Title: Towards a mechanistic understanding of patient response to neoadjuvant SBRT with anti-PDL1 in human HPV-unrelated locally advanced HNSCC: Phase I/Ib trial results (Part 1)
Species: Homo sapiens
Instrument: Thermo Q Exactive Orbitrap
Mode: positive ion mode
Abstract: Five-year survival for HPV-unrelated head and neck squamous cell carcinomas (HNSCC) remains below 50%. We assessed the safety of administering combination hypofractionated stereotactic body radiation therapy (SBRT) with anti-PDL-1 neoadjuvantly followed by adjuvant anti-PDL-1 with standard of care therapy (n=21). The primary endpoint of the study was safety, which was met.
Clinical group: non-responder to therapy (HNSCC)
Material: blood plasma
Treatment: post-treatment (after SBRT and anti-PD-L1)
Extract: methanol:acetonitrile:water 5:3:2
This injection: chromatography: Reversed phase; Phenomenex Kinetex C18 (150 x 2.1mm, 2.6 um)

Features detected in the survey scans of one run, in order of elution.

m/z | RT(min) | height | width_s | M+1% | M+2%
188.092 | 0.74 | 3.2e4 | 3 | - | -
140.082 | 0.74 | 2.9e4 | 3 | - | -
110.060 | 0.75 | 3.0e5 | 60 | - | -
112.076 | 0.75 | 1.1e5 | 42 | - | -
144.982 | 0.75 | 4.8e4 | 5 | - | -
89.072 | 0.75 | 4.2e4 | 8 | - | -
139.086 | 0.76 | 4.6e4 | 37 | - | -
713.066 | 0.77 | 1.9e5 | 5 | - | -
711.069 | 0.77 | 1.9e5 | 5 | - | -
715.063 | 0.77 | 1.6e5 | 5 | - | -
338.050 | 0.77 | 1.5e5 | 5 | - | -
340.047 | 0.77 | 1.1e5 | 5 | - | -
179.040 | 0.77 | 9.4e4 | 5 | - | -
717.060 | 0.77 | 8.5e4 | 5 | - | -
709.071 | 0.77 | 8.4e4 | 5 | - | -
336.053 | 0.77 | 7.6e4 | 4 | - | -
446.053 | 0.77 | 6.2e4 | 4 | - | -
159.102 | 0.77 | 3.7e4 | 3 | - | -
719.057 | 0.77 | 3.5e4 | 3 | - | -
391.053 | 0.77 | 3.1e4 | 1 | - | -
212.091 | 0.77 | 2.8e4 | 3 | - | -
137.987 | 0.77 | 7.0e4 | 4 | - | -
177.043 | 0.78 | 9.1e4 | 5 | - | -
214.003 | 0.78 | 8.5e4 | 4 | - | -
203.975 | 0.78 | 4.4e4 | 3 | - | -
82.066 | 0.78 | 3.0e4 | 3 | - | -
172.977 | 0.79 | 2.4e5 | 3 | - | -
117.102 | 0.79 | 1.3e5 | 5 | - | -
128.951 | 0.79 | 1.3e5 | 3 | - | -
313.948 | 0.79 | 6.7e4 | 3 | - | -
169.977 | 0.79 | 6.4e4 | 3 | - | -
128.062 | 0.79 | 5.9e4 | 39 | - | -
189.959 | 0.79 | 5.5e4 | 2 | - | -
158.961 | 0.79 | 4.5e4 | 1 | - | -
111.985 | 0.79 | 4.0e4 | 2 | - | -
165.091 | 0.79 | 3.4e4 | 5 | - | -
241.179 | 0.79 | 3.0e4 | 3 | - | -
186.993 | 0.79 | 2.7e4 | 2 | - | -
263.149 | 0.79 | 2.7e4 | 2 | - | -
379.899 | 0.79 | 1.5e5 | 4 | - | -
277.972 | 0.79 | 5.6e4 | 2 | - | -
381.896 | 0.79 | 5.5e4 | 3 | - | -
114.972 | 0.79 | 4.5e4 | 3 | - | -
298.949 | 0.80 | 1.9e5 | 3 | - | -
324.945 | 0.80 | 1.2e5 | 4 | - | -
232.953 | 0.80 | 1.0e5 | 3 | - | -
272.007 | 0.80 | 9.7e4 | 3 | - | -
233.982 | 0.80 | 8.6e4 | 3 | - | -
209.937 | 0.80 | 5.8e4 | 2 | - | -
571.926 | 0.80 | 5.5e4 | 2 | - | -
264.180 | 0.80 | 4.3e4 | 4 | - | -
131.930 | 0.80 | 2.9e4 | 2 | - | -
335.977 | 0.80 | 2.5e5 | 3 | - | -
129.055 | 0.80 | 2.1e5 | 35 | - | -
332.977 | 0.80 | 1.7e5 | 3 | - | -
299.933 | 0.80 | 1.5e5 | 3 | - | -
240.987 | 0.80 | 1.5e5 | 3 | - | -
317.899 | 0.80 | 8.1e4 | 2 | - | -
300.946 | 0.80 | 7.8e4 | 2 | - | -
334.925 | 0.80 | 7.6e4 | 2 | - | -
279.927 | 0.80 | 6.5e4 | 3 | - | -
526.952 | 0.80 | 6.0e4 | 1 | - | -
319.896 | 0.80 | 5.0e4 | 2 | - | -
239.095 | 0.80 | 5.0e4 | 6 | - | -
263.911 | 0.80 | 4.9e4 | 2 | - | -
149.940 | 0.80 | 4.4e4 | 2 | - | -
217.971 | 0.80 | 4.2e4 | 1 | - | -
235.133 | 0.80 | 3.1e4 | 2 | - | -
509.926 | 0.81 | 5.8e4 | 1 | - | -
336.922 | 0.81 | 4.7e4 | 2 | - | -
309.961 | 0.81 | 4.6e4 | 2 | - | -
684.201 | 0.81 | 3.8e4 | 5 | - | -
166.053 | 0.82 | 2.6e5 | 8 | - | -
429.025 | 0.82 | 2.4e5 | 3 | - | -
490.975 | 0.82 | 2.2e5 | 2 | - | -
495.931 | 0.82 | 2.1e5 | 2 | - | -
127.075 | 0.82 | 1.0e5 | 20 | - | -
252.972 | 0.82 | 9.1e4 | 9 | - | -
727.976 | 0.82 | 5.7e4 | 2 | - | -
159.969 | 0.82 | 4.7e4 | 3 | - | -
199.133 | 0.82 | 4.7e4 | 8 | - | -
71.050 | 0.82 | 4.0e4 | 8 | - | -
201.148 | 0.82 | 3.8e4 | 2 | - | -
439.978 | 0.82 | 3.1e5 | 5 | - | -
415.964 | 0.82 | 3.0e5 | 5 | 17 | -
201.956 | 0.82 | 2.6e5 | 4 | - | -
647.025 | 0.82 | 2.5e5 | 4 | - | -
125.023 | 0.82 | 2.5e5 | 4 | - | -
459.954 | 0.82 | 2.2e5 | 5 | - | -
629.998 | 0.82 | 2.1e5 | 5 | - | -
171.029 | 0.82 | 1.9e5 | 4 | - | -
651.981 | 0.82 | 1.9e5 | 4 | 32 | -
839.052 | 0.82 | 1.6e5 | 5 | - | -
169.097 | 0.82 | 1.0e5 | 3 | - | -
517.899 | 0.82 | 9.9e4 | 2 | - | -
492.972 | 0.82 | 9.2e4 | 1 | - | -
703.213 | 0.82 | 9.1e4 | 25 | - | -
391.987 | 0.82 | 9.0e4 | 6 | - | -
519.896 | 0.82 | 9.0e4 | 2 | - | -
704.210 | 0.82 | 8.8e4 | 5 | - | -
207.050 | 0.82 | 8.0e4 | 5 | - | -
633.925 | 0.82 | 8.0e4 | 3 | - | -
471.954 | 0.82 | 7.6e4 | 1 | - | -
203.081 | 0.82 | 7.5e4 | 8 | - | -
409.047 | 0.82 | 7.4e4 | 5 | - | -
492.899 | 0.82 | 7.1e4 | 4 | - | -
874.937 | 0.82 | 7.0e4 | 3 | - | -
181.122 | 0.82 | 6.8e4 | 56 | - | -
347.977 | 0.82 | 5.4e4 | 3 | - | -
101.024 | 0.82 | 5.2e4 | 4 | - | -
73.029 | 0.82 | 5.0e4 | 8 | - | -
138.091 | 0.82 | 4.9e4 | 8 | - | -
322.077 | 0.82 | 4.4e4 | 4 | - | -
539.146 | 0.82 | 4.3e4 | 6 | - | -
123.041 | 0.82 | 4.2e4 | 3 | - | -
299.258 | 0.82 | 3.3e4 | 8 | - | -
132.989 | 0.83 | 4.6e4 | 7 | - | -
115.051 | 0.83 | 5.6e4 | 63 | - | -
179.091 | 0.83 | 4.8e4 | 48 | - | -
211.058 | 0.84 | 2.9e5 | 5 | - | -
152.034 | 0.84 | 2.6e5 | 4 | - | -
216.050 | 0.84 | 1.9e5 | 4 | - | -
154.086 | 0.84 | 1.4e5 | 61 | - | -
198.040 | 0.84 | 1.3e5 | 4 | - | -
189.039 | 0.84 | 9.2e4 | 5 | - | -
205.086 | 0.84 | 8.5e4 | 60 | - | -
141.007 | 0.84 | 8.3e4 | 5 | - | -
161.044 | 0.84 | 6.7e4 | 4 | - | -
119.049 | 0.84 | 5.7e4 | 6 | - | -
217.107 | 0.84 | 5.4e4 | 8 | - | -
166.050 | 0.84 | 4.8e4 | 4 | - | -
133.050 | 0.84 | 4.4e4 | 11 | - | -
195.102 | 0.84 | 4.3e4 | 9 | - | -
183.065 | 0.84 | 4.2e4 | 7 | - | -
97.065 | 0.84 | 3.8e4 | 2 | - | -
150.055 | 0.84 | 3.5e4 | 7 | - | -
234.060 | 0.84 | 3.0e5 | 4 | - | -
188.055 | 0.84 | 2.8e5 | 5 | - | -
786.141 | 0.84 | 2.2e5 | 4 | 33 | -
464.131 | 0.84 | 1.7e5 | 25 | - | -
594.114 | 0.84 | 1.6e5 | 3 | - | -
108.045 | 0.84 | 9.4e4 | 61 | - | -
183.138 | 0.84 | 7.7e4 | 60 | - | -
115.003 | 0.84 | 7.1e4 | 4 | - | -
859.971 | 0.84 | 5.8e4 | 5 | - | -
153.055 | 0.84 | 5.2e4 | 8 | - | -
408.046 | 0.85 | 2.7e5 | 5 | - | -
128.042 | 0.85 | 1.2e5 | 64 | - | -
404.034 | 0.85 | 1.0e5 | 4 | - | -
385.061 | 0.85 | 5.2e4 | 3 | - | -
117.074 | 0.85 | 5.0e4 | 3 | - | -
520.139 | 0.85 | 4.6e4 | 9 | - | -
216.791 | 0.85 | 5.1e4 | 3 | - | -
159.065 | 0.85 | 4.6e4 | 9 | - | -
125.107 | 0.86 | 2.3e5 | 3 | - | -
631.006 | 0.86 | 2.3e5 | 6 | 31 | 21
211.777 | 0.86 | 1.6e5 | 3 | - | -
390.111 | 0.86 | 1.6e5 | 34 | - | -
208.367 | 0.86 | 1.5e5 | 3 | - | -
442.975 | 0.86 | 1.4e5 | 5 | - | -
391.108 | 0.86 | 1.2e5 | 13 | - | -
232.521 | 0.86 | 1.0e5 | 6 | - | -
469.999 | 0.86 | 9.0e4 | 4 | - | -
213.261 | 0.86 | 8.1e4 | 5 | - | -
406.138 | 0.86 | 8.0e4 | 14 | - | -
520.985 | 0.86 | 7.7e4 | 6 | - | -
536.165 | 0.86 | 7.6e4 | 5 | - | -
216.793 | 0.86 | 7.5e4 | 5 | - | -
538.036 | 0.86 | 7.1e4 | 4 | - | -
404.092 | 0.86 | 6.6e4 | 3 | - | -
357.066 | 0.86 | 5.8e4 | 10 | - | -
167.081 | 0.86 | 4.7e4 | 11 | - | -
202.107 | 0.86 | 4.7e4 | 10 | - | -
180.029 | 0.86 | 2.2e5 | 5 | - | -
131.023 | 0.86 | 1.7e5 | 5 | - | -
232.988 | 0.86 | 1.5e5 | 5 | - | -
305.967 | 0.86 | 1.2e5 | 7 | - | -
328.983 | 0.86 | 1.2e5 | 7 | - | -
159.083 | 0.86 | 1.2e5 | 62 | - | -
465.127 | 0.86 | 1.0e5 | 51 | - | -
631.192 | 0.86 | 8.7e4 | 7 | - | -
612.163 | 0.86 | 5.9e4 | 8 | - | -
538.147 | 0.86 | 5.7e4 | 3 | - | -
183.101 | 0.86 | 5.6e4 | 54 | - | -
699.865 | 0.86 | 4.8e4 | 8 | - | -
324.128 | 0.87 | 2.8e5 | 5 | 19 | -
147.056 | 0.87 | 2.3e5 | 68 | - | -
433.978 | 0.87 | 1.6e5 | 5 | - | -
298.081 | 0.87 | 1.5e5 | 4 | - | -
599.056 | 0.87 | 1.4e5 | 5 | - | -
441.978 | 0.87 | 1.3e5 | 6 | - | -
235.092 | 0.87 | 1.3e5 | 8 | - | -
807.061 | 0.87 | 1.3e5 | 6 | - | -
702.213 | 0.87 | 1.3e5 | 14 | - | -
519.138 | 0.87 | 1.0e5 | 14 | - | -
236.149 | 0.87 | 9.8e4 | 43 | - | -
225.043 | 0.87 | 9.5e4 | 11 | - | -
537.149 | 0.87 | 9.3e4 | 23 | - | -
271.226 | 0.87 | 9.0e4 | 53 | - | -
795.849 | 0.87 | 8.7e4 | 6 | - | -
